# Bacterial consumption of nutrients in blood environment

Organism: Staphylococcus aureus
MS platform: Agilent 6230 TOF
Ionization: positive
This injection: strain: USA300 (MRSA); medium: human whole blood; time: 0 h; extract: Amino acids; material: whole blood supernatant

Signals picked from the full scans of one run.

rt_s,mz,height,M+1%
156,177.148,1.5e4,-
156,300.207,1.2e4,-
156,159.156,1.2e4,-
156,400.315,1.1e4,-
156,181.050,1.0e4,-
156,174.143,9.4e3,-
156,450.280,8.1e3,-
156,413.325,7.9e3,-
157,346.060,3.4e4,-
157,73.067,3.3e4,-
157,130.090,2.8e4,-
157,199.182,2.8e4,23
157,159.041,2.0e4,-
157,221.093,1.9e4,-
157,381.195,1.6e4,-
157,135.107,1.5e4,-
157,881.277,1.3e4,-
157,718.352,1.2e4,-
157,342.331,1.2e4,-
157,161.134,1.2e4,-
157,770.155,1.1e4,-
157,423.215,1.0e4,-
157,377.328,1.0e4,-
157,596.278,9.5e3,-
157,173.128,9.1e3,-
157,203.073,8.0e3,-
157,413.293,7.8e3,-
158,399.305,3.2e4,-
158,571.276,3.0e4,33
158,103.089,2.5e4,-
158,283.285,2.4e4,-
158,496.307,1.9e4,-
158,468.115,1.8e4,30
158,593.260,1.6e4,-
158,537.394,1.6e4,-
158,355.284,1.2e4,-
158,93.091,1.1e4,-
158,921.447,1.1e4,-
158,173.126,9.5e3,-
158,395.212,8.9e3,-
